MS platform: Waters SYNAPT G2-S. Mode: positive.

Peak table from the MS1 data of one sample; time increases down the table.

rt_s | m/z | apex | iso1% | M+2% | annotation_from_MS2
139 | 145.029 | 3.8e4 | - | - |
139 | 247.108 | 3.5e4 | - | - |
139 | 274.069 | 1.9e4 | - | - |
139 | 300.180 | 1.8e4 | - | - |
139 | 123.045 | 1.3e4 | - | - |
139 | 219.113 | 1.2e4 | - | - |
139 | 397.149 | 9.2e3 | - | - |
139 | 149.060 | 7.8e3 | - | - |
139 | 175.112 | 7.5e3 | - | - |
139 | 180.066 | 6.4e3 | - | - |
139 | 429.208 | 5.5e3 | - | - |
144 | 437.142 | 8.0e4 | 20 | - |
144 | 203.107 | 3.5e4 | - | - |
144 | 130.066 | 2.4e4 | 9 | - |
144 | 383.131 | 1.9e4 | 17 | - |
144 | 157.102 | 1.8e4 | - | - |
144 | 397.110 | 1.8e4 | 18 | - |
144 | 221.079 | 1.0e4 | - | - |
144 | 267.121 | 8.5e3 | - | - |
144 | 137.060 | 8.4e3 | - | - |
144 | 223.095 | 6.7e3 | - | - |
144 | 179.107 | 4.8e3 | - | - |
144 | 163.076 | 3.9e3 | - | - |
148 | 283.115 | 9.3e4 | - | - |
148 | 350.087 | 1.3e4 | - | - |
148 | 425.178 | 7.8e3 | - | - |
148 | 427.193 | 5.5e3 | - | - |
148 | 237.074 | 5.2e3 | - | - |
148 | 326.196 | 3.9e3 | - | - |
151 | 302.196 | 2.7e4 | 15 | - |
151 | 316.212 | 9.6e3 | - | - |
151 | 346.222 | 9.4e3 | - | - |
151 | 269.136 | 8.7e3 | - | - |
151 | 239.089 | 8.6e3 | - | - |
151 | 367.137 | 5.9e3 | - | - |
156 | 225.110 | 1.4e5 | - | - |
156 | 369.152 | 5.5e4 | - | - |
156 | 451.120 | 1.4e4 | 24 | - |
156 | 149.097 | 7.1e3 | - | - |
156 | 411.128 | 5.2e3 | - | - |
160 | 288.085 | 1.7e4 | - | - |
160 | 241.105 | 1.3e4 | - | - |
160 | 425.141 | 6.8e3 | - | - |
160 | 211.144 | 5.0e3 | - | - |
164 | 235.170 | 1.7e5 | - | - |
164 | 374.085 | 7.8e4 | - | - |
164 | 130.066 | 6.9e4 | - | - |
164 | 177.128 | 4.3e4 | - | - |
164 | 451.193 | 4.3e4 | 22 | - |
164 | 429.211 | 3.9e4 | - | - | C21H33O9+
164 | 176.071 | 3.6e4 | - | - |
164 | 411.201 | 3.5e4 | - | - |
164 | 237.073 | 1.6e4 | - | - |
164 | 383.131 | 1.5e4 | - | - |
164 | 253.180 | 1.4e4 | - | - |
164 | 159.117 | 1.1e4 | - | - |
164 | 217.159 | 1.0e4 | - | - |
164 | 126.023 | 6.7e3 | - | - |
164 | 207.101 | 4.7e3 | - | - |
168 | 209.081 | 2.6e4 | - | - |
168 | 328.212 | 1.2e4 | - | - |
168 | 191.071 | 1.1e4 | - | - |
168 | 199.022 | 1.0e4 | - | - |
168 | 197.081 | 6.7e3 | - | - |
168 | 330.227 | 5.5e3 | 15 | - |
168 | 163.076 | 4.6e3 | - | - |
173 | 121.029 | 7.6e3 | - | - |
173 | 483.146 | 7.4e3 | - | - |
173 | 307.115 | 4.1e3 | - | - |
176 | 272.186 | 2.7e5 | - | - |
176 | 279.132 | 2.3e5 | - | - |
176 | 257.150 | 2.1e5 | - | - |
176 | 130.050 | 2.3e4 | - | - |
176 | 344.207 | 1.9e4 | 20 | - |
176 | 137.060 | 1.5e4 | - | - |
176 | 147.078 | 1.0e4 | - | - |
176 | 129.066 | 9.5e3 | - | - |
176 | 359.131 | 8.2e3 | - | - |
176 | 221.079 | 7.2e3 | - | - |
176 | 397.109 | 6.2e3 | - | - |
176 | 111.081 | 5.3e3 | - | - |
176 | 109.065 | 5.1e3 | - | - |
180 | 239.089 | 2.4e4 | - | - |
180 | 399.126 | 1.5e4 | - | - |
180 | 217.159 | 9.1e3 | - | - |
180 | 223.094 | 6.5e3 | - | - |
180 | 227.126 | 6.5e3 | - | - |
185 | 459.125 | 3.6e4 | - | - | C19H27N2O7S2+
185 | 235.169 | 9.4e3 | - | - |
185 | 316.212 | 6.8e3 | - | - |
185 | 151.076 | 5.4e3 | - | - |
185 | 311.183 | 5.4e3 | - | - |
185 | 469.167 | 5.4e3 | - | - |
185 | 453.208 | 4.8e3 | - | - |
188 | 261.110 | 2.9e5 | - | - |
188 | 203.107 | 1.3e5 | - | - |
188 | 157.102 | 7.5e4 | - | - |
188 | 175.112 | 2.5e4 | - | - |
188 | 345.152 | 1.1e4 | - | - |
188 | 425.141 | 8.4e3 | - | - |
188 | 141.070 | 7.8e3 | - | - |
188 | 128.063 | 4.5e3 | - | - |
193 | 269.150 | 1.2e4 | - | - |
193 | 463.157 | 1.2e4 | 27 | 9 |
193 | 247.133 | 5.9e3 | - | - |
193 | 229.121 | 5.2e3 | - | - |
193 | 107.050 | 4.9e3 | - | - |
193 | 407.130 | 4.1e3 | - | - |
196 | 177.055 | 7.9e3 | - | - |
196 | 188.071 | 7.3e3 | - | - |
196 | 357.115 | 5.7e3 | - | - |
196 | 130.066 | 5.3e3 | - | - |
196 | 251.126 | 4.6e3 | - | - |
196 | 279.121 | 4.2e3 | - | - |
201 | 284.186 | 7.9e4 | - | - |
201 | 423.161 | 1.1e4 | - | - |
201 | 437.142 | 9.4e3 | - | - |
201 | 473.198 | 8.4e3 | - | - |
201 | 335.148 | 5.8e3 | - | - |
205 | 385.147 | 2.9e4 | 20 | - |
205 | 403.136 | 2.5e4 | 21 | - |
205 | 209.116 | 5.6e3 | - | - |
205 | 203.071 | 4.3e3 | - | - |
208 | 221.079 | 9.9e3 | - | - |
208 | 181.086 | 9.0e3 | - | - |
208 | 411.198 | 8.6e3 | - | - |
208 | 253.180 | 5.0e3 | - | - |
208 | 135.081 | 4.4e3 | - | - |
213 | 462.232 | 7.7e3 | - | - |
213 | 225.111 | 7.0e3 | - | - |
213 | 425.143 | 6.4e3 | - | - |
213 | 129.067 | 4.2e3 | - | - |
213 | 346.223 | 3.9e3 | - | - |
216 | 332.243 | 1.2e4 | - | - |
216 | 284.186 | 7.7e3 | - | - |
216 | 316.212 | 4.2e3 | - | - |
221 | 483.146 | 1.6e4 | - | - |
221 | 267.122 | 1.1e4 | - | - |
221 | 443.128 | 5.4e3 | - | - |
221 | 394.035 | 4.7e3 | - | - |
221 | 130.066 | 4.5e3 | - | - |
225 | 363.144 | 9.8e5 | 18 | 3 | C19H23O7+
225 | 159.117 | 5.9e5 | 10 | 1 |
225 | 381.154 | 1.7e5 | 18 | 3 |
225 | 819.303 | 1.2e5 | 38 | 11 |
225 | 345.133 | 6.3e4 | 18 | - |
225 | 299.128 | 3.8e4 | 18 | - |
225 | 281.117 | 3.5e4 | 19 | - |
225 | 271.133 | 3.2e4 | 16 | - |
225 | 327.123 | 3.1e4 | 22 | - |
225 | 253.122 | 2.1e4 | 20 | - |
225 | 199.112 | 2.1e4 | - | - |
225 | 227.107 | 1.7e4 | - | - |
225 | 283.133 | 1.6e4 | - | - |
225 | 265.122 | 1.4e4 | - | - |
225 | 400.127 | 1.3e4 | 44 | - |
225 | 201.127 | 1.3e4 | 15 | - |
225 | 171.117 | 1.2e4 | - | - |
225 | 210.054 | 1.1e4 | 18 | - |
225 | 302.196 | 1.1e4 | 17 | - |
225 | 835.269 | 1.1e4 | 44 | - |
225 | 219.060 | 1.0e4 | 22 | - |
225 | 129.070 | 9.9e3 | - | - |
225 | 377.090 | 9.7e3 | - | - |
225 | 328.211 | 8.9e3 | - | - |
225 | 309.112 | 8.2e3 | - | - |
225 | 237.127 | 7.8e3 | - | - |
225 | 225.127 | 7.4e3 | - | - |
225 | 255.138 | 6.5e3 | - | - |
225 | 141.070 | 4.1e3 | - | - |
230 | 407.167 | 4.1e4 | - | - |
230 | 103.055 | 2.3e4 | - | - |
230 | 417.115 | 1.8e4 | 20 | - |
230 | 259.094 | 1.2e4 | - | - |
230 | 383.131 | 1.1e4 | 18 | - |
230 | 387.162 | 5.9e3 | - | - |
230 | 233.117 | 4.6e3 | - | - |
233 | 433.110 | 5.6e3 | 14 | - |
237 | 421.147 | 1.4e6 | 19 | 3 |
237 | 205.123 | 3.2e5 | 12 | 2 | C13H17O2+
237 | 245.115 | 3.0e5 | 12 | - |
237 | 163.076 | 1.6e5 | 10 | - |
237 | 117.070 | 1.5e5 | 9 | - |
237 | 437.121 | 9.9e4 | 19 | 8 | C19H26KO9+
237 | 416.191 | 8.5e4 | 20 | - | C19H30NO9+
237 | 617.216 | 5.2e4 | 61 | - |
237 | 107.050 | 3.5e4 | - | - |
237 | 418.138 | 3.4e4 | 43 | - |
237 | 147.081 | 3.1e4 | - | - |
237 | 131.086 | 2.7e4 | 12 | - |
237 | 115.055 | 2.6e4 | - | - |
237 | 317.138 | 2.5e4 | 22 | - |
237 | 177.091 | 2.4e4 | - | - |
237 | 129.070 | 2.4e4 | - | - |
237 | 119.086 | 1.6e4 | - | - |
237 | 128.063 | 1.4e4 | - | - |
237 | 459.197 | 1.3e4 | - | - |
237 | 183.117 | 1.2e4 | - | - |
237 | 187.112 | 1.1e4 | - | - |
237 | 452.076 | 1.0e4 | - | - |
237 | 841.284 | 9.6e3 | 39 | - |
237 | 409.132 | 7.9e3 | 41 | - |
237 | 169.102 | 7.6e3 | - | - |
237 | 105.070 | 7.2e3 | - | - |
237 | 274.201 | 7.1e3 | - | - |
237 | 157.102 | 6.9e3 | - | - |
237 | 440.127 | 6.8e3 | - | - |
237 | 263.107 | 5.8e3 | - | - |
237 | 116.061 | 5.7e3 | - | - |
237 | 135.081 | 5.2e3 | - | - |
237 | 130.077 | 4.8e3 | - | - |
237 | 235.112 | 4.6e3 | - | - |
237 | 144.094 | 4.6e3 | - | - |
241 | 381.154 | 1.1e5 | - | - |
241 | 177.128 | 5.0e4 | 11 | - |
241 | 833.281 | 1.9e4 | 41 | - |
241 | 624.206 | 1.1e4 | - | - |
241 | 335.149 | 7.4e3 | - | - |
241 | 425.127 | 6.3e3 | - | - |
241 | 261.080 | 5.7e3 | - | - |
241 | 171.081 | 5.6e3 | - | - |
241 | 399.164 | 5.1e3 | - | - |
241 | 159.029 | 4.9e3 | - | - |
245 | 265.105 | 1.5e4 | 11 | - |
250 | 435.126 | 1.5e6 | 18 | - |
250 | 395.134 | 8.7e5 | 17 | 3 |
250 | 191.107 | 6.3e5 | 10 | 1 | C12H15O2+
250 | 847.261 | 2.9e5 | 38 | 2 |
250 | 377.123 | 1.3e5 | 18 | - |
250 | 219.102 | 9.7e4 | - | - | C13H15O3+
250 | 359.113 | 9.4e4 | 17 | - |
250 | 145.102 | 6.7e4 | 11 | - | C11H13+
250 | 451.098 | 6.1e4 | 19 | - |
250 | 495.183 | 5.9e4 | - | - |
250 | 173.096 | 4.0e4 | - | - |
250 | 331.117 | 3.7e4 | 18 | - |
250 | 303.122 | 2.2e4 | 19 | - |
250 | 349.128 | 2.2e4 | 18 | - |
250 | 226.049 | 2.2e4 | 22 | - |
250 | 638.689 | 1.8e4 | - | - |
250 | 313.107 | 1.6e4 | - | - |
250 | 317.069 | 1.4e4 | - | - |
250 | 417.115 | 1.2e4 | - | - |
250 | 141.019 | 1.1e4 | - | - |
250 | 341.102 | 1.0e4 | 19 | - |
250 | 391.070 | 9.2e3 | 20 | - |
250 | 201.091 | 7.5e3 | - | - |
250 | 261.149 | 6.4e3 | - | - |
250 | 455.189 | 5.8e3 | - | - |
250 | 279.158 | 4.6e3 | - | - |
250 | 433.080 | 4.4e3 | - | - |
250 | 159.039 | 4.3e3 | - | - |
253 | 639.187 | 4.2e3 | - | - |
258 | 267.120 | 5.1e3 | - | - |
262 | 369.152 | 1.1e6 | 15 | 2 | C16H26NaO8+
262 | 271.165 | 2.7e5 | - | - |
262 | 311.149 | 1.4e5 | 15 | - |
262 | 130.050 | 5.1e4 | 5 | - |
262 | 254.139 | 3.8e4 | 16 | - |
262 | 135.117 | 3.5e4 | - | - |
262 | 265.143 | 3.4e4 | - | - |
262 | 385.125 | 3.4e4 | - | - |
262 | 147.077 | 2.6e4 | - | - |
262 | 107.086 | 2.3e4 | - | - |
262 | 153.128 | 2.1e4 | - | - |
262 | 125.097 | 2.0e4 | - | - |
262 | 247.133 | 1.8e4 | - | - |
262 | 193.121 | 1.6e4 | - | - |
262 | 283.154 | 1.4e4 | - | - |
262 | 275.128 | 1.3e4 | - | - |
262 | 295.152 | 1.1e4 | - | - |
262 | 253.155 | 7.5e3 | - | - |
262 | 781.285 | 7.2e3 | - | - |
262 | 229.122 | 6.1e3 | - | - |
262 | 257.117 | 5.6e3 | - | - |
262 | 219.139 | 5.1e3 | - | - |
262 | 123.081 | 4.9e3 | - | - |
262 | 118.066 | 4.6e3 | - | - |
265 | 435.126 | 1.3e6 | 18 | - | C19H24NaO10+
265 | 219.102 | 8.8e5 | 12 | 1 | C13H15O3+
265 | 191.107 | 4.6e5 | 10 | - | C12H15O2+
265 | 259.094 | 3.2e5 | 11 | - |
265 | 177.128 | 2.5e5 | 11 | - | C12H17O+
265 | 145.102 | 1.7e5 | 10 | - | C11H13+
265 | 159.117 | 1.6e5 | 11 | - | C12H15+
265 | 430.171 | 1.5e5 | 18 | 3 | C19H28NO10+
265 | 117.070 | 1.4e5 | 11 | - |
265 | 163.076 | 1.1e5 | 9 | - |
265 | 451.099 | 8.4e4 | 18 | 10 |
265 | 173.096 | 6.1e4 | 12 | - |
265 | 297.144 | 5.4e4 | - | - |
265 | 429.173 | 5.1e4 | - | - |
265 | 237.112 | 3.8e4 | - | - |
265 | 107.050 | 3.3e4 | - | - |
265 | 115.055 | 3.1e4 | - | - |
265 | 473.175 | 2.9e4 | - | - |
265 | 245.115 | 2.8e4 | - | - |
265 | 119.086 | 2.7e4 | - | - |
265 | 205.122 | 1.9e4 | - | - |
265 | 223.133 | 1.7e4 | - | - |
265 | 638.185 | 1.6e4 | - | - |
265 | 155.086 | 1.5e4 | - | - |
265 | 432.117 | 1.3e4 | 44 | - |
265 | 848.263 | 1.2e4 | - | - |
265 | 128.063 | 1.2e4 | - | - |
265 | 131.086 | 1.2e4 | - | - |
265 | 335.148 | 1.0e4 | - | - |
265 | 149.133 | 9.7e3 | - | - |
265 | 105.070 | 9.2e3 | - | - |
265 | 399.164 | 8.6e3 | - | - |
265 | 328.212 | 8.5e3 | - | - |
265 | 413.143 | 7.2e3 | 23 | - |
265 | 130.078 | 6.4e3 | - | - |
265 | 231.138 | 6.2e3 | - | - |
265 | 143.086 | 5.9e3 | - | - |
265 | 249.149 | 4.9e3 | - | - |
265 | 317.138 | 4.4e3 | - | - |
270 | 275.060 | 4.9e4 | 13 | - |
270 | 409.183 | 5.2e3 | 25 | - |
270 | 233.153 | 4.5e3 | - | - |
274 | 466.055 | 8.7e3 | 31 | - |
274 | 450.175 | 7.7e3 | - | - |
274 | 457.107 | 5.8e3 | 19 | - |
274 | 253.142 | 4.9e3 | - | - |
278 | 369.152 | 7.8e5 | 15 | - | C16H26NaO8+
278 | 311.149 | 6.8e4 | 17 | - |
278 | 293.138 | 3.8e4 | 16 | - |
278 | 193.062 | 2.4e4 | - | - |
278 | 135.117 | 2.3e4 | - | - |
278 | 265.144 | 2.0e4 | - | - |
278 | 291.120 | 1.8e4 | - | - |
278 | 153.128 | 1.6e4 | - | - |
278 | 193.121 | 1.3e4 | - | - |
278 | 247.133 | 1.3e4 | - | - |
278 | 283.154 | 1.2e4 | - | - |
278 | 391.134 | 1.2e4 | - | - |
278 | 184.057 | 1.1e4 | - | - |
278 | 329.159 | 6.5e3 | - | - |
278 | 445.148 | 3.9e3 | - | - |
282 | 330.227 | 6.0e3 | - | - |
282 | 457.204 | 5.3e3 | - | - |
282 | 286.201 | 4.5e3 | 19 | - |
287 | 433.110 | 1.5e4 | - | - |
287 | 328.212 | 1.2e4 | 22 | - |
287 | 217.086 | 1.0e4 | - | - | C13H13O3+
287 | 121.066 | 9.0e3 | - | - |
287 | 411.199 | 4.7e3 | - | - |
290 | 409.183 | 6.4e3 | - | - |
298 | 267.121 | 3.3e4 | - | - |
298 | 330.228 | 3.2e4 | - | - |
298 | 303.086 | 1.1e4 | - | - |
298 | 209.118 | 5.2e3 | - | - |
298 | 251.164 | 3.9e3 | - | - |
302 | 421.146 | 3.8e4 | 21 | 6 |
307 | 177.128 | 9.4e3 | 13 | - |
307 | 245.115 | 4.8e3 | - | - |
315 | 407.163 | 9.2e3 | - | - |
315 | 429.173 | 4.7e3 | - | - |
318 | 286.201 | 1.5e6 | 14 | - |
318 | 227.128 | 4.7e4 | - | - |
318 | 249.110 | 1.2e4 | - | - |
318 | 308.183 | 1.2e4 | - | - |
318 | 235.169 | 4.4e3 | - | - |
322 | 363.105 | 5.7e3 | - | - |
326 | 463.157 | 8.7e4 | - | - |
326 | 170.061 | 3.5e4 | - | - |
326 | 247.133 | 1.3e4 | - | - |
326 | 265.144 | 7.6e3 | - | - |
330 | 443.129 | 7.1e3 | 21 | - |
330 | 317.138 | 4.5e3 | - | - |
335 | 421.147 | 3.4e5 | 18 | 3 |
335 | 363.144 | 1.7e5 | 18 | 3 | C19H23O7+
335 | 159.117 | 1.1e5 | 13 | - |
335 | 437.119 | 1.4e4 | 20 | - |
335 | 299.128 | 1.1e4 | - | - |
335 | 281.117 | 1.0e4 | - | - |
335 | 345.133 | 9.4e3 | 24 | - |
335 | 403.136 | 8.7e3 | 18 | - |
335 | 327.123 | 7.9e3 | 29 | - |
335 | 253.122 | 6.2e3 | - | - |
335 | 377.091 | 5.8e3 | - | - |
335 | 400.128 | 5.6e3 | - | - |
335 | 227.107 | 5.0e3 | - | - |
335 | 452.076 | 4.8e3 | 37 | - |
335 | 271.133 | 4.6e3 | - | - |
335 | 409.147 | 4.4e3 | - | - |
335 | 283.133 | 4.3e3 | - | - |
335 | 265.122 | 4.1e3 | - | - |
338 | 328.212 | 1.6e4 | - | - |
343 | 276.159 | 4.1e4 | - | - |
343 | 130.050 | 1.2e4 | - | - |
346 | 286.201 | 2.3e4 | 17 | - |
346 | 267.121 | 6.3e3 | - | - |
346 | 307.115 | 5.0e3 | - | - |
350 | 421.146 | 9.0e5 | 18 | 3 |
350 | 159.117 | 3.6e5 | 11 | - |
350 | 245.115 | 3.3e5 | - | - |
350 | 205.122 | 2.2e5 | - | - |
350 | 278.175 | 1.5e5 | - | - |
350 | 117.070 | 1.2e5 | - | - |
